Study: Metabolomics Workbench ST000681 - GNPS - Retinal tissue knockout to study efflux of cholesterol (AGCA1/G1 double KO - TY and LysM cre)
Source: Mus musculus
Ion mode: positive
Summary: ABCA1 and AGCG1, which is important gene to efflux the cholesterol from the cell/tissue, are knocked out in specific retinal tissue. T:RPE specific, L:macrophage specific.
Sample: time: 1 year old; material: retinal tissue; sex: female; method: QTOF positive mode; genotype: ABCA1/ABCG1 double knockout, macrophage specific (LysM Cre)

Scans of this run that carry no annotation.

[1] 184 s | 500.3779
• productMz 175.1316 | intensity 17
• productMz 250.1805 | intensity 10
• productMz 275.2574 | intensity 100
• productMz 301.1516 | intensity 17
• productMz 328.2262 | intensity 21
• productMz 367.2687 | intensity 28
• productMz 377.3435 | intensity 14
• productMz 381.2936 | intensity 28
• productMz 381.3137 | intensity 11
• productMz 383.2543 | intensity 13
• productMz 383.3349 | intensity 48
• productMz 384.3353 | intensity 23
• productMz 391.2869 | intensity 11
• productMz 391.3390 | intensity 11
• productMz 395.2543 | intensity 13
• productMz 395.2729 | intensity 15
• productMz 396.2632 | intensity 18
• productMz 396.3257 | intensity 10
• productMz 408.3033 | intensity 13
• productMz 409.3477 | intensity 13
• productMz 412.2499 | intensity 12
• productMz 412.3167 | intensity 44
• productMz 412.3741 | intensity 17
• productMz 412.4646 | intensity 12
• productMz 413.2655 | intensity 43
• productMz 444.2486 | intensity 9
• productMz 444.2719 | intensity 30
• productMz 444.3612 | intensity 22
• productMz 444.3847 | intensity 22
• productMz 454.2002 | intensity 12
• productMz 454.2961 | intensity 85
• productMz 454.3330 | intensity 12
• productMz 454.3945 | intensity 14
• productMz 483.3604 | intensity 33
• productMz 483.4047 | intensity 16
• productMz 500.3781 | intensity 34

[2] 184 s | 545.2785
• productMz 59.0603 | intensity 11
• productMz 59.0667 | intensity 12
• productMz 175.1292 | intensity 21
• productMz 183.0364 | intensity 12
• productMz 228.9971 | intensity 31
• productMz 266.1725 | intensity 13
• productMz 275.2568 | intensity 85
• productMz 301.1513 | intensity 19
• productMz 328.2232 | intensity 20
• productMz 367.2568 | intensity 14
• productMz 367.2862 | intensity 12
• productMz 377.3407 | intensity 15
• productMz 381.2978 | intensity 24
• productMz 383.3342 | intensity 34
• productMz 391.2793 | intensity 19
• productMz 391.3429 | intensity 15
• productMz 395.2671 | intensity 22
• productMz 395.2937 | intensity 24
• productMz 412.3209 | intensity 40
• productMz 412.3461 | intensity 22
• productMz 412.3920 | intensity 12
• productMz 413.2675 | intensity 45
• productMz 427.3688 | intensity 21
• productMz 435.1675 | intensity 79
• productMz 444.2536 | intensity 17
• productMz 444.2798 | intensity 24
• productMz 444.3745 | intensity 58
• productMz 444.4150 | intensity 17
• productMz 454.2611 | intensity 18
• productMz 454.2997 | intensity 65
• productMz 454.3493 | intensity 21
• productMz 483.3484 | intensity 50
• productMz 483.3948 | intensity 18
• productMz 500.2293 | intensity 11
• productMz 500.3793 | intensity 100
• productMz 500.4031 | intensity 19

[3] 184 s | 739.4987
• productMz 183.0411 | intensity 8
• productMz 219.1731 | intensity 6
• productMz 229.0011 | intensity 11
• productMz 233.1737 | intensity 3
• productMz 275.2577 | intensity 9
• productMz 303.1754 | intensity 4
• productMz 327.2160 | intensity 2
• productMz 377.3325 | intensity 5
• productMz 379.1069 | intensity 7
• productMz 381.3148 | intensity 4
• productMz 383.3297 | intensity 12
• productMz 384.3159 | intensity 3
• productMz 384.3456 | intensity 4
• productMz 395.2973 | intensity 7
• productMz 395.3414 | intensity 4
• productMz 408.3665 | intensity 5
• productMz 412.2938 | intensity 4
• productMz 412.3239 | intensity 7
• productMz 412.3919 | intensity 5
• productMz 413.2561 | intensity 5
• productMz 435.1707 | intensity 23
• productMz 444.2948 | intensity 7
• productMz 444.3792 | intensity 12
• productMz 444.4084 | intensity 2
• productMz 454.2987 | intensity 21
• productMz 454.3798 | intensity 3
• productMz 483.3518 | intensity 10
• productMz 500.2343 | intensity 3
• productMz 500.3240 | intensity 3
• productMz 500.3768 | intensity 26
• productMz 521.3318 | intensity 6
• productMz 545.2725 | intensity 3
• productMz 545.2946 | intensity 10
• productMz 545.3708 | intensity 11
• productMz 545.4001 | intensity 8
• productMz 739.5023 | intensity 100

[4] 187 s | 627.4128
• productMz 59.0619 | intensity 27
• productMz 159.0707 | intensity 3
• productMz 174.1514 | intensity 7
• productMz 198.9891 | intensity 4
• productMz 203.1267 | intensity 7
• productMz 219.1746 | intensity 45
• productMz 221.1350 | intensity 3
• productMz 253.2463 | intensity 3
• productMz 269.2472 | intensity 5
• productMz 271.2638 | intensity 3
• productMz 301.1341 | intensity 7
• productMz 327.2897 | intensity 91
• productMz 341.2205 | intensity 3
• productMz 345.2982 | intensity 45
• productMz 347.2380 | intensity 3
• productMz 349.2769 | intensity 3
• productMz 362.3188 | intensity 5
• productMz 362.3315 | intensity 3
• productMz 367.3074 | intensity 3
• productMz 385.3346 | intensity 4
• productMz 402.2161 | intensity 3
• productMz 402.2379 | intensity 2
• productMz 402.2997 | intensity 4
• productMz 402.3554 | intensity 50
• productMz 405.2739 | intensity 3
• productMz 405.3767 | intensity 5
• productMz 423.2371 | intensity 3
• productMz 423.2668 | intensity 3
• productMz 423.3350 | intensity 2
• productMz 423.3583 | intensity 3
• productMz 423.3778 | intensity 2
• productMz 423.3918 | intensity 3
• productMz 440.2315 | intensity 4
• productMz 440.3117 | intensity 100
• productMz 440.3661 | intensity 3
• productMz 440.3898 | intensity 9

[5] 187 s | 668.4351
• productMz 59.0618 | intensity 3
• productMz 219.1736 | intensity 36
• productMz 269.2476 | intensity 2
• productMz 301.1406 | intensity 6
• productMz 301.1540 | intensity 3
• productMz 327.2285 | intensity 3
• productMz 327.2900 | intensity 28
• productMz 328.2169 | intensity 7
• productMz 345.2993 | intensity 13
• productMz 346.2209 | intensity 2
• productMz 349.2685 | intensity 4
• productMz 349.2989 | intensity 3
• productMz 362.3292 | intensity 3
• productMz 384.2561 | intensity 2
• productMz 385.3380 | intensity 4
• productMz 402.2110 | intensity 2
• productMz 402.3579 | intensity 24
• productMz 402.3935 | intensity 3
• productMz 405.3862 | intensity 2
• productMz 423.2771 | intensity 2
• productMz 423.3833 | intensity 4
• productMz 440.2328 | intensity 2
• productMz 440.2779 | intensity 12
• productMz 440.3116 | intensity 28
• productMz 440.3621 | intensity 4
• productMz 440.3833 | intensity 2
• productMz 627.2750 | intensity 6
• productMz 627.3311 | intensity 8
• productMz 627.4315 | intensity 100
• productMz 627.5148 | intensity 4
• productMz 627.5469 | intensity 3

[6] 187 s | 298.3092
• productMz 55.0596 | intensity 2
• productMz 57.0760 | intensity 6
• productMz 59.0467 | intensity 4
• productMz 66.0445 | intensity 5
• productMz 70.0728 | intensity 3
• productMz 121.0365 | intensity 2
• productMz 127.0910 | intensity 4
• productMz 143.1095 | intensity 6
• productMz 149.0222 | intensity 69
• productMz 149.0578 | intensity 16
• productMz 150.0271 | intensity 21
• productMz 151.0284 | intensity 30
• productMz 155.0453 | intensity 4
• productMz 175.0173 | intensity 4
• productMz 177.0491 | intensity 8
• productMz 196.9083 | intensity 7
• productMz 205.0891 | intensity 5
• productMz 205.1190 | intensity 18
• productMz 206.0838 | intensity 2
• productMz 207.0890 | intensity 5
• productMz 228.2330 | intensity 34
• productMz 233.1149 | intensity 12
• productMz 251.0471 | intensity 30
• productMz 251.1194 | intensity 10
• productMz 251.1351 | intensity 5
• productMz 251.1530 | intensity 25
• productMz 251.1927 | intensity 19
• productMz 298.3104 | intensity 100

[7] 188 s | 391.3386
• productMz 71.0863 | intensity 2
• productMz 149.0227 | intensity 63
• productMz 167.0325 | intensity 11
• productMz 279.1581 | intensity 4
• productMz 367.2822 | intensity 100

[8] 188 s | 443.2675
• productMz 149.0222 | intensity 85
• productMz 167.0338 | intensity 10
• productMz 279.1606 | intensity 6
• productMz 309.2100 | intensity 5
• productMz 323.2253 | intensity 5
• productMz 327.2181 | intensity 15
• productMz 341.2339 | intensity 30
• productMz 345.2317 | intensity 6
• productMz 359.2451 | intensity 8
• productMz 367.2811 | intensity 100
• productMz 383.2486 | intensity 10
• productMz 391.2851 | intensity 20
• productMz 443.2654 | intensity 28

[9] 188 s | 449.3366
• productMz 59.0621 | intensity 26
• productMz 104.9903 | intensity 2
• productMz 149.0228 | intensity 20
• productMz 167.0352 | intensity 3
• productMz 279.1594 | intensity 5
• productMz 323.2331 | intensity 2
• productMz 327.2215 | intensity 35
• productMz 341.2353 | intensity 47
• productMz 345.2320 | intensity 16
• productMz 359.2461 | intensity 15
• productMz 367.2812 | intensity 100
• productMz 383.2472 | intensity 11
• productMz 389.2622 | intensity 5
• productMz 391.2851 | intensity 17
• productMz 401.2553 | intensity 4
• productMz 407.2649 | intensity 4
• productMz 426.3041 | intensity 3
• productMz 443.2686 | intensity 43
• productMz 443.3195 | intensity 3
• productMz 443.3412 | intensity 4
• productMz 443.3869 | intensity 2

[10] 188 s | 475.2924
• productMz 59.0622 | intensity 3
• productMz 149.0214 | intensity 7
• productMz 251.0468 | intensity 4
• productMz 279.1626 | intensity 6
• productMz 309.2147 | intensity 2
• productMz 315.2381 | intensity 6
• productMz 323.2276 | intensity 5
• productMz 327.2227 | intensity 31
• productMz 328.2826 | intensity 2
• productMz 341.2357 | intensity 42
• productMz 345.2373 | intensity 13
• productMz 359.2430 | intensity 14
• productMz 361.2764 | intensity 3
• productMz 363.1744 | intensity 5
• productMz 367.2814 | intensity 100
• productMz 373.2640 | intensity 3
• productMz 381.2623 | intensity 2
• productMz 383.2514 | intensity 12
• productMz 383.2916 | intensity 3
• productMz 389.2684 | intensity 5
• productMz 391.2775 | intensity 12
• productMz 391.2970 | intensity 7
• productMz 401.2613 | intensity 6
• productMz 408.3158 | intensity 2
• productMz 419.2312 | intensity 2
• productMz 434.2071 | intensity 2
• productMz 443.2687 | intensity 43
• productMz 443.3332 | intensity 9
• productMz 443.3609 | intensity 3
• productMz 449.1775 | intensity 2
• productMz 449.2902 | intensity 11
• productMz 449.3363 | intensity 25
• productMz 449.3760 | intensity 6

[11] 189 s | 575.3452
• productMz 59.0616 | intensity 6
• productMz 149.0219 | intensity 31
• productMz 150.0275 | intensity 10
• productMz 205.0855 | intensity 24
• productMz 206.0897 | intensity 11
• productMz 279.1595 | intensity 44
• productMz 280.1635 | intensity 44
• productMz 307.1096 | intensity 3
• productMz 315.2286 | intensity 4
• productMz 323.2245 | intensity 4
• productMz 327.2207 | intensity 24
• productMz 341.2359 | intensity 37
• productMz 345.2212 | intensity 4
• productMz 345.2348 | intensity 4
• productMz 359.2463 | intensity 12
• productMz 363.1694 | intensity 5
• productMz 367.2828 | intensity 100
• productMz 383.2527 | intensity 6
• productMz 383.2825 | intensity 3
• productMz 389.2768 | intensity 4
• productMz 391.2874 | intensity 10
• productMz 391.3210 | intensity 4
• productMz 419.2491 | intensity 4
• productMz 434.2141 | intensity 5
• productMz 443.2696 | intensity 32
• productMz 443.3379 | intensity 8
• productMz 449.2811 | intensity 8
• productMz 449.3102 | intensity 4
• productMz 449.3344 | intensity 14
• productMz 449.3588 | intensity 9
• productMz 475.2031 | intensity 10
• productMz 475.2366 | intensity 10
• productMz 475.2884 | intensity 41
• productMz 475.3221 | intensity 5
• productMz 475.3434 | intensity 9
• productMz 475.3817 | intensity 11

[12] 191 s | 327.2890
• productMz 57.0366 | intensity 1
• productMz 57.0728 | intensity 3
• productMz 71.0871 | intensity 3
• productMz 81.0710 | intensity 1
• productMz 83.0858 | intensity 1
• productMz 85.1014 | intensity 2
• productMz 95.0852 | intensity 1
• productMz 123.1178 | intensity 1
• productMz 149.0226 | intensity 3
• productMz 253.2539 | intensity 2
• productMz 271.2660 | intensity 3
• productMz 284.2913 | intensity 1
• productMz 301.0808 | intensity 1
• productMz 301.1399 | intensity 40
• productMz 302.1434 | intensity 15
• productMz 302.3055 | intensity 4
• productMz 327.2891 | intensity 100
